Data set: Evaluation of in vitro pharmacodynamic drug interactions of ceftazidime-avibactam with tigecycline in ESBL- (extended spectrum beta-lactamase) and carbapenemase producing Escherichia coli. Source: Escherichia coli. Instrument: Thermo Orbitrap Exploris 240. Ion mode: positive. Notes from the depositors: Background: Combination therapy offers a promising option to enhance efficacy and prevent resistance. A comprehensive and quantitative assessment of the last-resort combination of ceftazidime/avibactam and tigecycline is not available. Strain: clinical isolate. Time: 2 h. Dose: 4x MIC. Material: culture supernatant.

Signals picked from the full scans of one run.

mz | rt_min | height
229.0617 | 4.29 | 1.3e6
229.2456 | 4.29 | 1.2e6
543.3605 | 4.29 | 1.0e6
561.3000 | 4.29 | 6.2e5
229.1075 | 4.31 | 3.8e6
587.3867 | 4.31 | 1.5e6
656.3647 | 4.31 | 9.8e5
123.0844 | 4.31 | 6.8e5
229.1848 | 4.31 | 5.7e5
530.3542 | 4.32 | 2.0e6
229.1699 | 4.32 | 1.1e6
562.3260 | 4.32 | 9.6e5
106.0497 | 4.34 | 6.6e5
492.2786 | 4.34 | 5.7e5
539.3181 | 4.35 | 6.6e6
742.4696 | 4.35 | 1.7e6
607.3803 | 4.35 | 1.1e6
725.4430 | 4.35 | 6.4e5
698.4435 | 4.37 | 2.6e6
214.1185 | 4.37 | 2.2e6
536.3049 | 4.37 | 7.6e5
611.3752 | 4.37 | 7.1e5
229.1807 | 4.37 | 6.6e5
334.1793 | 4.38 | 1.3e6
701.4432 | 4.38 | 9.9e5
686.3596 | 4.38 | 8.5e5
755.5011 | 4.40 | 1.2e6
387.1216 | 4.40 | 7.6e5
562.3815 | 4.40 | 6.7e5
657.4172 | 4.40 | 5.8e5
70.0638 | 4.41 | 6.1e6
229.1053 | 4.41 | 2.6e6
181.0970 | 4.41 | 1.3e6
346.2332 | 4.41 | 1.0e6
699.4468 | 4.41 | 1.0e6
620.3645 | 4.41 | 8.0e5
714.4744 | 4.41 | 7.8e5
599.3392 | 4.41 | 5.8e5
225.1598 | 4.43 | 4.6e6
417.2163 | 4.43 | 2.4e6
72.0806 | 4.43 | 2.4e6
711.4750 | 4.43 | 1.8e6
243.1833 | 4.43 | 1.7e6
221.0919 | 4.43 | 1.2e6
552.2785 | 4.43 | 9.2e5
508.2525 | 4.43 | 6.7e5
527.3067 | 4.43 | 6.4e5
299.1598 | 4.45 | 2.4e6
229.1090 | 4.45 | 1.5e6
212.0740 | 4.45 | 1.3e6
559.3808 | 4.45 | 1.2e6
547.3522 | 4.45 | 6.2e5
540.3378 | 4.45 | 6.1e5
173.1283 | 4.46 | 4.7e6
543.3856 | 4.46 | 6.4e5
167.0894 | 4.48 | 6.8e6
201.1232 | 4.48 | 5.5e6
358.2081 | 4.48 | 1.8e6
458.2128 | 4.48 | 5.9e5
663.4277 | 4.49 | 2.4e6
433.2439 | 4.49 | 7.9e5
173.1395 | 4.49 | 7.1e5
297.1555 | 4.49 | 5.9e5
473.2964 | 4.51 | 3.8e6
423.2599 | 4.51 | 3.3e6
214.0862 | 4.51 | 2.1e6
158.0963 | 4.51 | 2.0e6
297.1715 | 4.51 | 8.5e5
297.1263 | 4.51 | 7.8e5
392.2177 | 4.52 | 2.3e6
287.1711 | 4.52 | 2.0e6
685.4094 | 4.52 | 6.4e5
626.3749 | 4.54 | 3.1e6
130.0973 | 4.54 | 7.9e5
295.1527 | 4.54 | 6.9e5
120.0653 | 4.55 | 1.4e6
297.1710 | 4.55 | 1.3e6
132.0981 | 4.55 | 1.1e6
295.1757 | 4.57 | 1.7e6
229.2030 | 4.57 | 5.8e5
229.1392 | 4.57 | 5.7e5
546.3491 | 4.58 | 2.1e6
166.0811 | 4.58 | 1.2e6
230.1861 | 4.58 | 6.0e5
354.2131 | 4.58 | 5.8e5
225.1233 | 4.58 | 5.7e5
136.0756 | 4.60 | 1.3e6
167.0831 | 4.60 | 9.3e5
265.1425 | 4.60 | 9.3e5
296.1622 | 4.60 | 7.4e5
666.3334 | 4.60 | 6.8e5
523.3120 | 4.62 | 3.0e6
187.1440 | 4.62 | 2.9e6
103.0541 | 4.62 | 1.9e6
589.3224 | 4.62 | 1.6e6
302.2071 | 4.62 | 1.5e6
522.2550 | 4.62 | 7.4e5
104.0527 | 4.62 | 6.4e5
654.3481 | 4.62 | 5.8e5
311.1022 | 4.63 | 5.6e6
